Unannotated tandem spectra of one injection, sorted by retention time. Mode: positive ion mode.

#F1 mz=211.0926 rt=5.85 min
msms = {
    97.986: 112,
    105.013: 98,
    105.032: 500,
    125.092: 91,
    149.056: 999,
    150.044: 117,
    150.064: 115,
    151.136: 110,
    193.103: 106,
    195.118: 100
}

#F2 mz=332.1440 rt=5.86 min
msms = {
    105.037: 83,
    125.094: 35,
    148.999: 29,
    149.056: 999,
    151.072: 25,
    155.101: 25,
    285.068: 27,
    289.101: 27,
    330.173: 31,
    332.140: 40
}

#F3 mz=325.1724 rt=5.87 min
msms = {
    75.994: 112,
    138.973: 206,
    156.981: 670,
    213.004: 96,
    213.049: 999,
    214.061: 105,
    269.115: 522,
    270.117: 190,
    323.138: 89,
    323.214: 131
}

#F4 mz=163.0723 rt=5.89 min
msms = {
    104.999: 115,
    105.031: 135,
    106.030: 79,
    160.975: 14,
    163.073: 999
}

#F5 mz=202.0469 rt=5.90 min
msms = {
    83.081: 125,
    137.128: 103,
    158.062: 82,
    167.103: 96,
    202.047: 999
}

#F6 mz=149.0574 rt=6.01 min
msms = {
    105.031: 218,
    106.031: 28,
    149.058: 999
}

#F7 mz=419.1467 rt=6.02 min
msms = {
    149.060: 987,
    163.076: 126,
    209.059: 383,
    253.083: 999,
    254.085: 173,
    297.171: 169,
    337.233: 124,
    401.312: 122,
    417.246: 285,
    417.304: 185
}

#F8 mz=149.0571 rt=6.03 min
msms = {
    105.032: 200,
    105.098: 13,
    106.038: 16,
    127.072: 22,
    149.057: 999
}

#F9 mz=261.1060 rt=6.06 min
msms = {
    91.051: 84,
    95.081: 74,
    107.072: 72,
    121.099: 68,
    175.140: 31,
    239.069: 66,
    244.025: 54,
    245.219: 42,
    249.764: 19,
    261.105: 999
}

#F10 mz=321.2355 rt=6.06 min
msms = {
    111.116: 63,
    153.081: 71,
    221.177: 70,
    263.211: 107,
    263.240: 88,
    274.214: 71,
    303.233: 83,
    305.262: 91,
    319.223: 68,
    321.234: 999
}

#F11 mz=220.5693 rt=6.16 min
msms = {
    99.078: 112,
    105.031: 554,
    105.062: 95,
    106.036: 68,
    146.969: 95,
    163.075: 999,
    164.024: 85,
    164.061: 81,
    196.996: 68,
    218.057: 117
}

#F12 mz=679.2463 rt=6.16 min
msms = {
    163.076: 34,
    243.094: 38,
    319.185: 29,
    337.100: 332,
    338.072: 27,
    338.106: 84,
    365.133: 999,
    366.137: 175,
    367.137: 34,
    399.108: 39
}

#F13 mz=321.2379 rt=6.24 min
msms = {
    99.111: 52,
    139.137: 40,
    165.125: 49,
    183.129: 46,
    199.134: 51,
    207.131: 46,
    275.145: 66,
    303.228: 67,
    319.227: 114,
    321.237: 999
}

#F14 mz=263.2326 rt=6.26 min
msms = {
    96.088: 172,
    111.115: 140,
    121.098: 147,
    126.931: 158,
    147.080: 115,
    154.087: 119,
    165.164: 115,
    219.182: 115,
    245.226: 239,
    263.236: 999
}

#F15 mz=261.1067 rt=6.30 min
msms = {
    109.056: 33,
    147.105: 31,
    176.102: 28,
    178.997: 35,
    182.998: 12,
    251.995: 28,
    256.997: 11,
    261.105: 999
}

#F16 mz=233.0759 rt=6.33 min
msms = {
    95.086: 484,
    105.027: 999,
    133.021: 247,
    162.039: 669,
    224.080: 196
}

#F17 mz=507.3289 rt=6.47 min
msms = {
    127.148: 48,
    133.078: 37,
    177.112: 76,
    183.211: 48,
    221.127: 46,
    227.124: 42,
    232.124: 50,
    239.149: 43,
    327.184: 46,
    507.327: 999
}

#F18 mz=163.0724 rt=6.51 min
msms = {
    91.043: 35,
    104.976: 141,
    104.998: 51,
    105.031: 124,
    107.063: 71,
    163.073: 999
}

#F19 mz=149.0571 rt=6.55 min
msms = {
    105.031: 147,
    106.023: 39,
    149.056: 999
}

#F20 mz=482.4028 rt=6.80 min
msms = {
    133.087: 208,
    177.111: 113,
    220.997: 57,
    283.172: 223,
    284.170: 59,
    315.284: 79,
    465.288: 67,
    465.377: 999,
    466.378: 328,
    482.397: 633
}

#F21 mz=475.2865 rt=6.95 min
msms = {
    159.027: 246,
    169.012: 471,
    187.022: 731,
    215.016: 667,
    243.081: 168,
    271.077: 999,
    272.084: 234,
    299.143: 261,
    327.146: 308,
    401.211: 158
}

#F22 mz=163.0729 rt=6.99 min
msms = {
    105.013: 278,
    105.032: 986,
    163.069: 999
}

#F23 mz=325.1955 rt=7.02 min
msms = {
    102.092: 22,
    129.050: 20,
    168.045: 23,
    186.181: 28,
    187.215: 24,
    263.193: 22,
    299.174: 31,
    307.251: 52,
    308.205: 33,
    325.194: 999
}

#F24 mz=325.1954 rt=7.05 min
msms = {
    113.942: 31,
    149.090: 23,
    245.046: 27,
    253.248: 22,
    265.216: 26,
    285.275: 27,
    303.027: 24,
    307.256: 27,
    309.227: 23,
    325.195: 999
}

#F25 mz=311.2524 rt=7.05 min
msms = {
    163.145: 78,
    167.133: 72,
    181.159: 120,
    234.216: 79,
    237.223: 94,
    293.256: 95,
    293.282: 98,
    294.236: 72,
    309.179: 76,
    311.248: 999
}

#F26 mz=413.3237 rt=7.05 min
msms = {
    97.088: 33,
    106.048: 28,
    111.114: 31,
    199.134: 31,
    240.131: 26,
    251.158: 28,
    395.281: 30,
    411.266: 37,
    411.355: 49,
    413.319: 999
}

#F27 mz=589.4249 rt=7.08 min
msms = {
    145.106: 32,
    157.030: 34,
    219.015: 31,
    253.107: 39,
    256.267: 54,
    310.135: 31,
    337.106: 38,
    411.351: 35,
    429.337: 55,
    589.422: 999
}

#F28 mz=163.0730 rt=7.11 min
msms = {
    78.040: 176,
    105.031: 999
}

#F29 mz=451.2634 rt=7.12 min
msms = {
    239.140: 43,
    297.202: 26,
    395.207: 37,
    432.310: 33,
    435.325: 27,
    435.367: 119,
    436.367: 27,
    449.245: 48,
    449.311: 30,
    451.261: 999
}

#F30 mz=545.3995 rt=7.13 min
msms = {
    85.099: 233,
    117.093: 275,
    175.131: 469,
    216.177: 205,
    233.072: 247,
    274.185: 244,
    337.079: 522,
    337.104: 999,
    338.087: 497,
    450.317: 189
}

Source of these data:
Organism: Homo sapiens
Acquired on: maXis
Material: skin swab
Clinical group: deceased
Method: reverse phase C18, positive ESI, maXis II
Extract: 80% methanol
Treatment: decomposition of donor body outdoors
Title: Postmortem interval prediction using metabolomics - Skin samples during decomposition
